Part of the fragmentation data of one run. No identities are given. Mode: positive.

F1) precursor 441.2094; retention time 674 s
<moz>99.0820 102.0420 122.9840 133.0850 137.0211 181.0181 184.0690 191.0470 193.0091 196.9531 202.0691 283.1331 315.1410 341.2000 352.1650 353.1851 423.1880</moz>
<RelativeIntensity>100 3 9 5 3 3 3 2 2 2 3 2 2 2 34 2 4</RelativeIntensity>

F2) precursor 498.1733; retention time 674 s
<moz>102.1070 123.1240 130.0900 177.0930 195.0130 197.0941 202.2000 216.2350 284.3370 284.8970 285.3051 297.9710 345.8421 367.3820 392.2810 399.2991 409.1010 423.2141 424.1600 452.1220 452.4530 453.2340</moz>
<RelativeIntensity>7 22 6 6 6 8 12 14 8 7 8 11 7 6 6 6 6 9 19 28 9 100</RelativeIntensity>

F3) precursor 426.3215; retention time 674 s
<moz>101.0310 102.0831 123.1200 124.0121 140.1540 142.0320 162.0810 176.0690 184.0880 202.1010 229.0390 271.0420 285.2290 289.2280 302.2171 309.2790 326.3170 349.0031 355.3480 408.2010 409.2280 426.3221</moz>
<RelativeIntensity>14 35 23 7 9 6 8 7 18 14 100 66 8 7 19 7 13 27 8 9 7 92</RelativeIntensity>

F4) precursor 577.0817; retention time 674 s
<moz>61.8990 69.0491 84.0611 102.0971 104.0650 119.0190 124.1581 132.9930 149.1470 184.1380 202.0921 284.8520 285.1811 355.0710 376.2350 426.2950 457.0600 476.7490 485.9401 526.2160 527.2300 559.1180</moz>
<RelativeIntensity>14 12 17 100 71 30 15 40 20 27 67 15 16 32 24 30 13 24 18 17 25 29</RelativeIntensity>

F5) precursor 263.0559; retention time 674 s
<moz>56.8920 69.0481 80.9680 92.9270 99.0600 106.9840 123.0450 135.1110 136.9960 162.9940 164.0690 164.9760 175.1611 177.0720 203.2090 205.0501 207.1140 217.2470 221.1200 227.1750 244.9090 245.2220</moz>
<RelativeIntensity>14 7 13 6 8 12 12 7 7 19 41 36 6 7 11 8 10 8 100 9 8 15</RelativeIntensity>

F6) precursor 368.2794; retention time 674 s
<moz>57.0490 59.9821 84.9680 86.9170 88.0660 97.0210 101.0881 123.1590 133.0650 141.9830 144.9460 147.0821 159.1701 163.1210 165.0781 189.0420 203.0880 204.0780 244.0930 245.0980 308.0331 325.9890</moz>
<RelativeIntensity>10 16 100 7 8 6 85 15 8 6 5 6 7 8 6 10 25 36 14 23 8 8</RelativeIntensity>

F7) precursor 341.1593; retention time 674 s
<moz>54.9401 57.0421 72.9860 81.0340 90.9420 95.1230 99.0151 121.1460 123.0120 133.0640 165.0680 177.0211 202.0650 208.9860 225.1010 269.1200 295.0231 323.2761 325.0890</moz>
<RelativeIntensity>13 3 38 6 32 3 100 3 3 20 6 85 2 3 3 4 3 3 12</RelativeIntensity>

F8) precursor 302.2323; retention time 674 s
<moz>54.9461 56.9460 57.9330 67.0360 69.0660 81.0920 85.0010 95.0780 99.1291 102.0210 108.9690 112.9930 123.1170 141.0270 161.9621 200.9720 202.0540 213.1241 267.0811 283.9140 284.2790 285.1600</moz>
<RelativeIntensity>9 5 3 7 5 6 6 5 100 24 3 5 13 5 6 6 9 12 4 4 4 3</RelativeIntensity>

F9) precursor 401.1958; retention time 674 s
<moz>102.0330 104.9951 119.0151 121.0521 123.1320 128.8811 136.9370 147.0400 180.8930 194.9911 203.1171 208.9970 216.1931 260.2500 279.1330 326.8890 329.0510 339.1060 342.9661 345.0590 355.2570 383.3390</moz>
<RelativeIntensity>8 83 100 6 17 7 5 5 4 5 7 6 8 5 6 5 6 5 8 4 10 9</RelativeIntensity>

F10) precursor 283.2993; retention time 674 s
<moz>54.9650 88.0910 119.0860 142.0381</moz>
<RelativeIntensity>10 36 2 100</RelativeIntensity>

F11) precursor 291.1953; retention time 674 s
<moz>57.0010 58.9390 81.0420 85.0071 104.9770 121.0320 123.0260 149.0020 156.9590 161.1220 177.0250 185.1250 189.0250 196.9931 212.9070 217.1640 221.2120 231.1691 243.0480 249.1200 255.2590 273.0310</moz>
<RelativeIntensity>38 8 10 11 41 100 13 9 8 9 8 8 8 48 16 10 9 14 9 9 9 15</RelativeIntensity>

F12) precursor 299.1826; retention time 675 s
<moz>54.9261 56.9931 68.9690 82.9890 95.1090 99.0100 106.9490 109.0610 117.0530 123.0790 133.0640 134.1581 162.9100 163.9330 165.0360 167.0900 195.1550 229.1411 253.2440 281.1360 282.9540</moz>
<RelativeIntensity>3 5 4 4 3 2 3 3 11 3 10 3 7 3 19 4 4 3 2 100 5</RelativeIntensity>

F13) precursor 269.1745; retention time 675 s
<moz>54.9190 56.9621 71.1050 79.0431 81.0080 83.0170 85.1111 95.0880 97.0770 99.0331 105.0600 109.1250 111.0340 121.0550 123.0940 165.0090 211.1000 213.0311 251.0920</moz>
<RelativeIntensity>19 7 2 2 7 5 4 4 4 100 2 4 3 2 3 4 2 3 4</RelativeIntensity>

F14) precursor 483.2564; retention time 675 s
<moz>101.9420 122.9540 133.0980 182.1100 184.0690 202.1520 210.1090 216.0520 251.2401 267.1700 284.7990 295.1641 337.1540 351.0410 412.3360 423.0640 424.8030 427.0860 447.3670 451.2620 453.8690 465.1350</moz>
<RelativeIntensity>54 61 57 54 83 75 38 98 46 52 38 40 57 46 50 75 39 41 52 43 39 100</RelativeIntensity>

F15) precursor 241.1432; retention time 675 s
<moz>54.9200 56.9831 67.0120 69.0370 71.0870 83.0671 93.0521 95.0250 97.0271 105.0270 109.0741 111.0591 120.9761 123.0441 135.0511 181.0771 185.0820 187.0771 198.8530 199.1910 213.0610 223.1300</moz>
<RelativeIntensity>43 100 25 64 44 63 31 49 55 64 39 37 28 32 35 31 32 24 25 24 31 89</RelativeIntensity>

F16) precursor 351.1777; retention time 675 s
<moz>56.9481 81.1000 83.9930 101.0061 102.0461 123.0950 142.9331 145.0470 164.8820 171.1260 184.0551 193.1770 202.0870 209.1780 227.0551 228.0261 231.0070 245.1550 284.8911 291.2030 302.0481 333.2931</moz>
<RelativeIntensity>24 36 23 50 94 64 59 25 19 16 62 49 100 15 23 27 15 24 28 14 15 20</RelativeIntensity>

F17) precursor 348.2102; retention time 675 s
<moz>56.9570 81.0371 84.0420 99.0390 113.0201 116.9800 120.8570 123.0450 128.1040 137.0531 143.0781 145.9901 168.9851 184.1330 202.0680 219.1430 228.2090 247.1691 259.1121 312.9641 330.1610 331.0260</moz>
<RelativeIntensity>7 13 10 32 39 7 6 6 6 8 6 6 8 100 17 5 7 6 10 5 7 9</RelativeIntensity>

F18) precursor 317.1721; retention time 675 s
<moz>56.9900 80.9780 83.0410 85.0550 85.9150 95.0680 102.0741 120.9930 123.0891 124.1090 143.0970 165.0440 177.2051 202.0950 216.1411 217.1871 243.1620 257.2340 258.1770 271.1400 275.0981 299.1830</moz>
<RelativeIntensity>30 14 22 100 14 15 23 22 19 23 15 20 17 24 39 81 16 14 23 21 14 29</RelativeIntensity>

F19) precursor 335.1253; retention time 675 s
<moz>56.9750 81.0070 85.0950 90.9760 101.8911 109.0870 121.0340 123.0580 133.0690 134.9650 145.0130 148.9570 161.2060 202.1670 203.1571 217.1751 240.9340 259.1351 275.2341 286.1421 289.1830 317.2180</moz>
<RelativeIntensity>7 13 12 6 6 6 100 23 11 5 6 41 5 6 11 6 74 5 12 5 6 29</RelativeIntensity>

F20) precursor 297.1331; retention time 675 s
<moz>56.9990 69.0420 70.0880 73.0150 81.0260 82.0311 82.9570 85.0340 91.0120 107.1420 111.0270 123.1040 132.9480 134.0141 151.0830 164.9790 166.0550 226.0550 227.0420 228.0570 280.3430 283.9130</moz>
<RelativeIntensity>6 6 3 3 5 3 3 3 3 3 3 4 76 100 3 9 9 4 7 8 4 3</RelativeIntensity>

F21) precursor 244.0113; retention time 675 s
<moz>54.9310 57.0370 69.0620 73.0210 81.0360 83.0560 84.9590 86.9681 102.1010 111.9510 123.0930 129.9771 131.9641 134.0060 141.0820 141.9900 159.9431 162.0090 180.1161 188.0461 216.0400 226.1730</moz>
<RelativeIntensity>90 9 6 23 6 100 12 4 11 11 5 5 6 5 6 5 27 8 7 7 14 17</RelativeIntensity>

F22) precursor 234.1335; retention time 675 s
<moz>54.9881 56.9440 58.9680 71.0200 80.9170 82.9940 85.0640 89.0690 99.0220 101.1360 111.0190 122.1111 129.0170 146.9680 155.0030 173.0860 188.1100 192.1090 199.0851 206.0890 216.0800 217.0611</moz>
<RelativeIntensity>12 9 4 7 5 11 6 6 7 13 51 5 13 7 83 100 4 7 6 9 6 91</RelativeIntensity>

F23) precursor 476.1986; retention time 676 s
<moz>102.1061 149.0050 150.9890 166.8911 202.1290 223.0771 224.1260 226.0531 227.0080 227.9880 239.1620 240.1351 241.0881 284.2491 285.0090 297.0500 299.9661 300.8210 302.0160 358.0890 370.9351 372.1030</moz>
<RelativeIntensity>61 60 42 78 46 92 65 77 67 43 72 71 99 60 40 41 53 56 60 46 70 100</RelativeIntensity>

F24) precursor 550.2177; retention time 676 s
<moz>148.8850 167.0350 221.0060 221.8721 222.2430 222.9821 224.1710 224.9800 226.0131 226.9910 238.9690 240.0591 241.2081 297.0610 298.1151 298.8840 300.0670 300.7460 356.1460 371.1430 371.8570 493.1660</moz>
<RelativeIntensity>13 41 60 18 40 25 24 18 22 33 61 100 43 22 18 21 39 18 27 26 20 28</RelativeIntensity>

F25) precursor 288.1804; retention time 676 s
<moz>56.9790 68.9490 74.0141 80.9990 83.1071 85.0950 85.9660 99.0321 124.9871 135.0220 137.0390 141.1621 147.0940 158.9740 169.0190 197.1880 202.1060 203.1410 215.1130 235.1411 270.1380 271.2040</moz>
<RelativeIntensity>43 7 12 9 9 13 20 14 7 8 7 10 7 98 13 10 24 18 100 7 11 18</RelativeIntensity>

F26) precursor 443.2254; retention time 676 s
<moz>73.0420 74.0890 91.0130 99.1320 102.0780 119.1180 121.0230 123.0560 133.0361 147.1691 149.0051 156.0820 166.9250 196.9851 221.0851 239.0421 254.9891 284.9850 299.0970 354.8660 355.1780 425.2950</moz>
<RelativeIntensity>9 7 13 8 5 6 5 20 15 4 34 7 22 7 75 100 6 14 31 8 8 6</RelativeIntensity>

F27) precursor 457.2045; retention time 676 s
<moz>84.0580 99.0301 119.1301 123.0980 133.1001 136.9900 164.0941 177.0181 179.1740 181.1340 184.9040 196.9710 202.1641 234.1050 246.1680 335.3051 353.1631 357.1440 385.2740 399.2220 407.2230 439.0190</moz>
<RelativeIntensity>12 14 21 100 31 36 11 14 13 21 12 11 25 12 12 45 16 17 12 20 11 21</RelativeIntensity>

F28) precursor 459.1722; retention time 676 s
<moz>73.0030 119.0930 123.0930 135.0131 149.0221 150.0081 167.0560 168.0250 202.1300 216.1461 221.1250 222.0150 225.0830 226.0190 239.0480 240.0240 246.0830 284.7610 298.9860 300.0630 360.2870 370.1700</moz>
<RelativeIntensity>26 92 67 21 58 22 34 30 21 100 62 19 79 79 59 58 68 18 45 45 31 18</RelativeIntensity>

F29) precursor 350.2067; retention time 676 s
<moz>57.0371 74.0310 80.9900 99.0581 123.0100 133.0220 142.8730 145.1400 147.0130 148.0020 158.9210 164.8101 171.0380 184.2241 202.0580 209.0710 216.0230 243.2120 249.8510 290.2340 332.0250 333.2530</moz>
<RelativeIntensity>17 14 15 30 28 49 12 15 13 24 18 12 100 24 44 31 21 15 11 11 24 13</RelativeIntensity>

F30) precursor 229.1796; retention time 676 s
<moz>54.9291 56.9730 66.9960 68.0100 68.9800 81.0610 82.0720 83.0240 84.0490 88.0561 95.0370 96.0651 96.9990 100.1050 101.0150 108.0080 109.1350 110.0530 114.0960 115.0771 151.0040 211.1180</moz>
<RelativeIntensity>27 8 15 6 26 14 8 15 8 6 31 20 7 100 6 30 15 11 17 9 8 6</RelativeIntensity>

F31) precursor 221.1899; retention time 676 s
<moz>56.9940 73.0551 74.9530 76.9631 91.1001 95.0390 105.0290 109.1031 121.0940 123.0850 133.1171 137.0291 143.0290 151.0331 161.0480 163.9391 164.9830 175.0690 179.0510 193.1470 203.0290 206.9160</moz>
<RelativeIntensity>15 95 4 4 100 24 6 3 5 3 5 13 7 6 14 3 17 6 18 5 3 3</RelativeIntensity>

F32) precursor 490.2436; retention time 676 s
<moz>99.0050 100.0540 111.0631 119.0041 121.0820 129.1131 133.1110 134.9190 154.9630 177.1130 242.2000 245.9711 267.0911 269.1480 290.2590 299.1811 300.1081 395.3511 420.1731 455.3321 472.1550 473.1820</moz>
<RelativeIntensity>69 15 17 100 21 16 60 17 11 18 11 23 15 12 20 15 11 26 15 11 16 34</RelativeIntensity>

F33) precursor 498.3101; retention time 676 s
<moz>80.8781 102.0590 122.9900 202.0680 216.2170 259.9470 260.2980 284.6990 285.2101 303.0661 313.1821 335.0730 412.3040 423.3021 451.0210 451.3680 451.7510 452.2000 476.1450 480.2431</moz>
<RelativeIntensity>2 5 7 4 3 3 4 4 4 2 3 3 2 14 15 9 3 100 3 2</RelativeIntensity>

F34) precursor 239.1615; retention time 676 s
<moz>56.9581 68.9840 73.0200 81.0530 83.0811 89.0830 91.0010 95.0990 97.0510 105.0040 109.1360 121.0800 123.1190 133.0810 137.1230 147.1081 162.8780 165.0040 179.0100 193.1720 207.0530 221.0470</moz>
<RelativeIntensity>27 11 24 16 12 17 37 15 11 41 21 11 26 14 18 11 10 20 15 12 14 100</RelativeIntensity>

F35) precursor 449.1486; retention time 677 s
<moz>73.0481 82.9530 84.0460 91.0120 99.0310 101.9311 123.0630 133.0880 134.1770 142.1571 202.2111 209.0020 210.9811 321.1700 337.0080 338.0300 339.1870 393.1500 394.1140 414.2851 415.1120 432.2990</moz>
<RelativeIntensity>3 5 4 3 9 3 7 9 4 3 4 3 4 5 36 54 6 33 100 15 3 5</RelativeIntensity>

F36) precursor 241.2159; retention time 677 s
<moz>54.9220 57.0241 67.0490 69.0320 71.0260 81.0540 83.1020 104.9360 109.0691 111.0470 121.0391 123.1330 140.9510 149.1210 156.9991 162.9720 181.1121 194.8870 198.9771 205.0440 213.1430 223.0661</moz>
<RelativeIntensity>68 100 28 88 34 46 87 75 72 32 50 51 38 37 30 37 31 45 33 44 50 50</RelativeIntensity>

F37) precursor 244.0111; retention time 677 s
<moz>54.9740 69.0360 72.9400 83.0720 84.0761 97.0271 98.9790 101.0530 102.1131 109.0800 110.9960 113.9361 115.1370 123.0860 129.0361 131.9670 144.9550 159.9850 162.0120 171.8480 218.0350 228.1070</moz>
<RelativeIntensity>13 50 12 9 8 11 15 8 8 7 14 7 100 6 7 6 6 8 22 7 20 8</RelativeIntensity>

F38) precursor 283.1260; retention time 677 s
<moz>54.9281 88.0900 142.1071</moz>
<RelativeIntensity>10 39 100</RelativeIntensity>

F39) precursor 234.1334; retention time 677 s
<moz>56.9761 68.9780 95.0830 100.9930 109.1000 118.9950 121.1210 123.0560 135.0300 136.9970 147.1000 151.0480 161.1400 164.9590 174.0330 175.0900 179.0361 189.0631 193.2020 207.1430 217.2380 219.1700</moz>
<RelativeIntensity>93 3 10 4 5 4 4 11 4 4 4 3 4 3 4 7 100 4 3 4 10 3</RelativeIntensity>

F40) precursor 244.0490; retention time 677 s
<moz>54.9511 56.9600 57.9550 68.9830 72.9660 81.0240 83.0601 84.9810 95.0521 100.0731 111.0490 112.0300 123.0970 129.9190 144.0100 159.9850 163.1760 180.1611 188.0340 216.0060 226.1080 227.2260</moz>
<RelativeIntensity>81 5 6 4 23 4 100 16 5 4 4 7 4 5 5 31 4 4 5 15 12 4</RelativeIntensity>

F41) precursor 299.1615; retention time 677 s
<moz>54.9220 56.9300 68.9291 81.0040 83.0460 100.9550 109.0490 111.0010 117.0460 123.0600 133.0681 134.0950 135.0490 162.9390 163.9680 164.9550 166.9790 195.1151 253.1940 256.9730 281.1071 283.0700</moz>
<RelativeIntensity>5 5 4 3 4 3 5 3 10 4 8 5 10 7 5 18 3 8 3 3 100 4</RelativeIntensity>

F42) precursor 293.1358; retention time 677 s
<moz>57.0210 58.9670 81.0271 94.9940 98.9190 101.0311 102.0761 111.0601 123.1390 145.0061 149.0790 153.0120 162.9790 164.9811 193.2160 202.0300 219.0110 233.2280 237.1020 247.1140 265.1440 275.0770</moz>
<RelativeIntensity>9 16 14 8 9 100 25 8 32 10 14 9 9 8 9 29 8 8 15 8 10 21</RelativeIntensity>

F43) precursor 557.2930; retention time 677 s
<moz>123.0161 133.0641 162.9151 174.0761 180.9490 183.0791 197.0020 216.2651 228.2490 239.0130 242.0690 246.0871 257.1050 293.2090 327.0210 335.2140 351.1890 353.0210 359.2260 469.1790 483.9590 539.0780</moz>
<RelativeIntensity>100 47 28 33 33 41 32 62 54 31 29 33 34 55 40 67 52 44 31 32 41 48</RelativeIntensity>

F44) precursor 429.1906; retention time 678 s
<moz>68.9830 73.0200 81.0690 83.0750 84.0960 91.0400 99.0780 111.0980 119.0930 120.1421 123.1590 129.0860 133.0500 133.9940 135.1180 143.0461 146.9900 148.9210 159.0160 216.1020 358.9231 359.9950</moz>
<RelativeIntensity>9 5 7 4 4 5 4 7 43 23 11 5 100 61 4 4 4 4 6 47 6 17</RelativeIntensity>

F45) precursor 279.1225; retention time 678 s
<moz>56.9851 58.8920 69.0041 81.0260 86.9651 129.0560 132.9720 149.0421 219.1020</moz>
<RelativeIntensity>13 3 3 3 4 2 4 100 6</RelativeIntensity>

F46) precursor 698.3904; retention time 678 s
<moz>72.9460 91.0481 102.0910 119.0311 149.0470 166.9830 184.1860 221.0771 225.0650 226.9551 239.1200 281.0630 295.1000 299.0050 312.8250 358.9831 364.0560 369.1220 498.1731 498.4830 564.3491 598.3000</moz>
<RelativeIntensity>6 7 32 10 41 36 8 83 100 9 99 9 53 71 7 8 6 54 14 9 8 12</RelativeIntensity>

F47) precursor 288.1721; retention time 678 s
<moz>74.0620 84.9900 88.1151 99.0791 100.1020 109.1410 118.9680 122.9950 134.8970 141.1030 158.9921 160.9781 169.1480 197.1530 200.0161 202.0151 203.0990 215.0780 225.0060 227.0930 270.1750 270.9911</moz>
<RelativeIntensity>10 13 6 8 6 9 6 10 6 10 100 9 17 8 6 14 26 75 7 6 12 10</RelativeIntensity>

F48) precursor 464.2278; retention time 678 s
<moz>72.9661 91.0050 102.1060 119.0881 123.1100 133.0480 135.0410 149.1600 151.0201 167.0471 171.0940 202.0881 224.9600 284.2691 340.9810 342.9600 359.1140 360.0880 360.9861 404.1250 431.0731 447.1090</moz>
<RelativeIntensity>19 9 9 31 14 63 9 16 18 20 8 12 7 7 10 10 15 12 100 8 40 12</RelativeIntensity>

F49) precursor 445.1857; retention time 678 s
<moz>56.9611 73.0270 91.0691 119.0490 133.1570 139.1311 146.9850 149.0571 166.9960 185.0430 186.1930 203.0941 204.1000 223.0160 224.9920 239.0770 241.1080 324.9510 341.0050 342.9830 358.9420 429.1270</moz>
<RelativeIntensity>4 24 25 3 16 6 4 26 13 10 8 38 23 8 7 5 6 9 16 4 100 5</RelativeIntensity>

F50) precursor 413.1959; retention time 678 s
<moz>68.9860 83.0750 85.0660 101.1201 119.0260 123.0920 128.9310 133.0110 143.1520 147.1010 199.0190 202.1561 244.9930 250.0300 252.9901 298.9571 301.1260 313.3560 339.1480 344.8441 367.1470 395.4370</moz>
<RelativeIntensity>10 8 12 10 29 21 14 100 8 12 7 10 8 8 9 8 23 9 8 8 10 11</RelativeIntensity>

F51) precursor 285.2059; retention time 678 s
<moz>54.9180 57.0030 62.8850 67.0441 81.0550 84.0961 85.0110 88.0810 89.0891 95.0220 99.0590 109.0571 119.0240 142.0610 143.0880 144.0821 159.9940 160.8480 197.0550 238.9740 267.1810 269.0010</moz>
<RelativeIntensity>39 59 27 86 45 73 79 58 43 77 100 33 29 98 63 97 77 32 27 29 38 59</RelativeIntensity>

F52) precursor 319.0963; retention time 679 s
<moz>54.9100 56.9820 80.9960 95.1130 98.9430 105.0470 109.1160 111.0421 112.9920 121.0630 133.0330 148.9151 164.9590 169.0380 200.8811 224.9620 241.0120 261.2280 263.1550 272.9170 290.9850 301.1880</moz>
<RelativeIntensity>10 11 10 8 57 8 15 6 6 100 6 11 11 7 10 58 8 13 7 7 6 21</RelativeIntensity>

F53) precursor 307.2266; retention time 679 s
<moz>56.9410 58.8901 68.9630 81.0490 83.1130 95.1230 98.9240 109.1210 111.0340 121.0100 123.0300 148.9610 159.0890 162.9380 191.1580 213.1260 243.2020 247.1400 249.2831 261.1750 279.0271 289.3330</moz>
<RelativeIntensity>8 26 9 13 8 10 16 9 9 100 13 13 10 9 9 46 9 10 9 9 11 11</RelativeIntensity>

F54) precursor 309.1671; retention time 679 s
<moz>56.9970 58.9250 80.9730 85.0610 95.0470 109.0460 110.9871 116.9830 118.9951 121.0340 123.0520 125.0651 135.0040 137.1390 138.9870 145.1390 179.0871 207.0340 213.1240 249.0960 280.9311 291.3110</moz>
<RelativeIntensity>13 100 4 5 5 7 3 5 4 5 33 3 4 3 4 4 4 4 8 8 4 9</RelativeIntensity>

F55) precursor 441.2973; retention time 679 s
<moz>71.0220 80.9440 99.0430 102.1281 119.0710 122.9410 142.9520 151.9270 152.9510 184.1670 202.0271 235.2500 248.9040 261.0491 311.1490 315.1720 341.1740 351.7780 352.1970 381.1631 423.2400 441.3010</moz>
<RelativeIntensity>3 4 100 5 4 4 3 3 4 5 3 3 3 2 3 2 4 4 31 3 8 60</RelativeIntensity>

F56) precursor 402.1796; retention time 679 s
<moz>91.1291 99.0591 100.0051 123.0120 149.1000 149.9820 167.0261 171.1530 185.0450 202.1251 221.0660 222.1140 224.9881 226.0051 226.8801 238.9960 240.0920 295.1270 296.1280 299.1111 299.9270 314.1241</moz>
<RelativeIntensity>7 100 32 9 14 9 13 20 9 11 18 30 42 46 8 20 26 15 46 8 15 20</RelativeIntensity>

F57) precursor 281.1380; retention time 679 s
<moz>56.9750 69.0391 71.0271 73.0151 80.9720 83.0920 85.0500 91.0100 95.1100 107.0600 117.0870 123.0540 132.9740 135.0880 148.9200 151.0390 162.9850 164.0550 165.0870 264.8670 265.2790 266.9620</moz>
<RelativeIntensity>59 51 25 49 29 44 23 44 37 55 100 30 51 63 26 30 61 39 69 36 28 97</RelativeIntensity>

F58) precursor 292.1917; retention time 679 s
<moz>56.9930 69.0270 71.0900 73.9811 80.9650 95.1130 99.0540 101.9940 104.9050 115.0141 120.9881 121.9270 123.1300 142.9921 145.0920 149.1211 159.1570 188.0510 201.9800 216.2551 236.1550 264.0410</moz>
<RelativeIntensity>57 58 31 30 44 42 30 27 27 46 79 38 100 68 38 47 29 27 52 35 32 28</RelativeIntensity>

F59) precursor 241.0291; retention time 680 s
<moz>54.9450 56.9510 68.9231 70.9940 81.1011 86.0291 88.0280 95.0970 107.1060 110.0980 123.1240 126.1330 157.8260 158.1710 168.0641 179.1530 182.0510 186.1040 200.0951 214.0860 215.9640 224.1470</moz>
<RelativeIntensity>15 24 16 16 37 27 100 15 14 20 17 29 17 36 18 15 17 22 27 18 28 24</RelativeIntensity>

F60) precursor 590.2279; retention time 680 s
<moz>85.9711 88.0940 118.9970 122.9120 133.0320 141.9340 143.0090 181.0750 183.9810 220.9780 225.0901 238.9350 254.9330 295.3521 310.0750 333.0890 453.7610 500.7141 533.2660 545.3140 564.1750 574.0970</moz>
<RelativeIntensity>10 19 10 8 14 100 59 12 18 19 14 10 9 11 9 9 9 10 9 16 10 18</RelativeIntensity>

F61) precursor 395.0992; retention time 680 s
<moz>85.0140 87.0521 121.1160 123.1410 156.9190 164.9740 166.8391 189.0680 197.0000 202.1310 225.0040 230.9731 237.0520 246.9431 304.9131 321.1331 335.0340 337.2261 338.9530 367.1960 376.9140 377.3110</moz>
<RelativeIntensity>13 10 9 9 8 54 7 17 15 8 19 100 11 7 9 13 23 13 25 9 8 15</RelativeIntensity>

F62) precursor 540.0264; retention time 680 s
<moz>102.0151 123.0390 202.2231 216.2700 223.2770 233.8981 246.0741 268.8040 285.1940 299.9821 300.9200 301.2551 302.1750 306.1560 314.0040 326.2500 416.0540 419.1120 480.3400 486.6911 506.8311 521.9050</moz>
<RelativeIntensity>42 100 81 57 53 41 44 40 59 41 79 89 41 38 37 54 92 37 50 43 38 52</RelativeIntensity>

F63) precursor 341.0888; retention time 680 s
<moz>54.9020 73.0281 80.8921 90.9911 99.0950 109.1180 111.1490 133.0780 149.1051 164.9650 177.0070 209.0550 227.2470 267.0640 280.9930 285.1630 323.1490 325.0440</moz>
<RelativeIntensity>8 39 3 38 27 2 2 18 2 9 100 3 3 2 2 3 5 13</RelativeIntensity>

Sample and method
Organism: Homo sapiens
MS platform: Orbitrap Eclipse
Method: MS/MS in quadrupole linear ion trap
Material: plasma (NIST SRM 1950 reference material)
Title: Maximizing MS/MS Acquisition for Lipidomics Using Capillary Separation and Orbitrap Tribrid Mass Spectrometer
